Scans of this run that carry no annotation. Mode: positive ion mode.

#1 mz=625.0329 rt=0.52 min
- (623.0318,180)
- (622.0289,1000)
- (558.0172,36)
- (540.0066,113)
- (477.9893,45)

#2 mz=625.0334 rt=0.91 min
- (623.0315,187)
- (622.0291,1000)
- (558.0167,47)
- (540.0065,129)
- (477.9890,51)

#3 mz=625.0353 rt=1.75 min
- (623.0320,173)
- (622.0289,1000)
- (558.0164,40)
- (540.0067,121)
- (477.9897,50)

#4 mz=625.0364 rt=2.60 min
- (623.0319,172)
- (622.0288,1000)
- (558.0168,42)
- (540.0065,121)
- (477.9907,52)
- (475.9939,33)

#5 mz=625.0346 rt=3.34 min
- (623.0320,178)
- (622.0291,1000)
- (558.0173,44)
- (540.0063,113)
- (477.9899,47)

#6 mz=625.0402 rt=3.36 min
- (623.0320,172)
- (622.0291,1000)
- (558.0166,41)
- (540.0064,124)
- (477.9904,54)
- (475.9924,33)

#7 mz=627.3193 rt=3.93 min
- (627.3192,273)
- (625.0399,208)
- (624.0362,1000)
- (623.0405,118)
- (560.0253,74)
- (542.0171,156)
- (477.9948,55)

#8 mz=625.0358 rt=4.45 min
- (623.0314,188)
- (622.0286,1000)
- (558.0159,42)
- (540.0058,117)
- (477.9895,53)

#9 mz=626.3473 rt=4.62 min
- (626.3491,36)
- (624.0339,241)
- (623.0319,1000)
- (622.0254,48)
- (559.0208,32)
- (541.0084,106)

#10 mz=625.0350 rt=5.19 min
- (623.0320,177)
- (622.0293,1000)
- (558.0164,38)
- (540.0062,120)
- (477.9899,46)
- (475.9930,31)

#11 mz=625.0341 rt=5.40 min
- (623.0307,184)
- (622.0288,1000)
- (558.0169,40)
- (540.0059,113)
- (477.9892,45)

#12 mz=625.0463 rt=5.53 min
- (623.0319,176)
- (622.0289,1000)
- (558.0175,39)
- (540.0058,111)
- (477.9898,46)

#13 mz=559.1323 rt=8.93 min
- (559.4218,48)
- (559.1307,1000)

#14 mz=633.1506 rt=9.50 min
- (633.1496,1000)
- (358.0634,18)

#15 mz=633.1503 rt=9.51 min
- (633.1503,1000)
- (357.0659,21)
- (356.0643,9)
- (355.0718,11)
- (287.0049,12)

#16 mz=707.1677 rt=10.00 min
- (707.1661,1000)
- (707.0585,27)

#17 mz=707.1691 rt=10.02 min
- (707.1682,1000)
- (200.9507,18)

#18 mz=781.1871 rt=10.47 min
- (781.1868,1000)

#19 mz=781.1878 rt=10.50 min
- (781.1878,1000)
- (317.8818,28)

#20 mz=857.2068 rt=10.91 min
- (857.2046,577)
- (855.2068,1000)
- (855.0977,38)

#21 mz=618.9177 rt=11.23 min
- (615.5724,129)
- (558.0172,451)
- (540.0045,1000)
- (477.9887,543)
- (475.9978,132)
- (457.9905,138)
- (455.9830,185)
- (415.9683,153)
- (413.9716,242)
- (393.9714,421)
- (373.9623,121)
- (351.9596,111)
- (331.9579,108)
- (317.8770,180)
- (295.8982,144)
- (289.9467,128)
- (263.9559,126)
- (237.9805,221)
- (216.9203,130)

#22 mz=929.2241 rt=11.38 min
- (929.2256,1000)

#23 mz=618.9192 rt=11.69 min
- (615.6100,136)
- (615.5784,122)
- (558.0229,199)
- (540.0073,1000)
- (477.9914,342)
- (476.0004,167)
- (455.9838,173)
- (415.9756,129)
- (413.9740,164)
- (393.9694,236)
- (368.9601,107)
- (295.9000,124)
- (226.9508,137)
- (195.9714,171)

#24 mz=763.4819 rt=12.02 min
- (561.5260,95)
- (560.5192,420)
- (559.5181,1000)
- (508.8639,54)
- (368.9550,64)
- (317.8723,55)
- (226.9507,220)
- (158.9642,151)
- (90.9765,173)

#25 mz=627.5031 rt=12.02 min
- (624.0259,56)
- (561.5297,88)
- (560.5213,429)
- (559.5180,1000)
- (368.9528,113)
- (317.8774,144)
- (296.8977,50)
- (226.9515,48)
- (216.9218,45)
- (195.9716,71)
- (158.9637,93)
- (135.0009,44)

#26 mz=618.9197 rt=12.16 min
- (616.5838,745)
- (615.5831,1000)
- (558.0169,251)
- (540.0076,757)
- (477.9888,224)
- (475.9929,230)
- (436.9405,155)
- (413.9742,142)
- (393.9684,129)
- (368.9529,123)
- (351.9608,119)
- (195.9729,196)

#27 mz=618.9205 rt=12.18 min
- (616.5812,841)
- (615.5835,1000)
- (558.0193,297)
- (540.0065,965)
- (477.9859,461)
- (475.9921,152)
- (455.9997,185)
- (413.9669,162)
- (393.9683,227)
- (368.9466,150)
- (295.8930,201)
- (135.0031,154)

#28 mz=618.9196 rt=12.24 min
- (616.5853,787)
- (615.5820,1000)
- (558.0174,596)
- (540.0044,880)
- (477.9887,311)
- (455.9800,188)
- (415.9692,211)
- (408.9405,240)
- (393.9628,197)
- (368.9536,238)
- (295.8954,175)
- (247.9355,177)
- (237.9815,460)
- (195.9664,290)

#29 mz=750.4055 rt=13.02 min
- (712.3829,157)
- (711.3795,442)
- (710.3820,534)
- (709.3790,1000)
- (693.3727,34)
- (541.9249,36)
- (368.9521,35)
- (295.8871,35)
- (220.9550,39)
- (195.9658,44)

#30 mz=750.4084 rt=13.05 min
- (713.3882,42)
- (712.3851,175)
- (711.3781,427)
- (710.3860,493)
- (709.3820,1000)
- (476.9299,36)
- (368.9518,48)
- (317.8822,68)
- (295.9006,42)
- (226.9486,60)

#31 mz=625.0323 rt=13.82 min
- (623.0318,187)
- (622.0289,1000)
- (558.0166,40)
- (540.0056,117)
- (477.9901,42)

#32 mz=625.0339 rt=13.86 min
- (623.0317,182)
- (622.0291,1000)
- (558.0162,49)
- (540.0068,125)
- (477.9898,47)

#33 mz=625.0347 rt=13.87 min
- (623.0320,192)
- (622.0289,1000)
- (558.0170,44)
- (540.0060,111)
- (477.9884,49)

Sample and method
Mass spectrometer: maXis
Run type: blank
Method: C18 reverse phase UHPLC, maXis Impact HD, ESI positive
Title: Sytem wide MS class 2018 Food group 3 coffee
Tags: coffee, food, GFOP
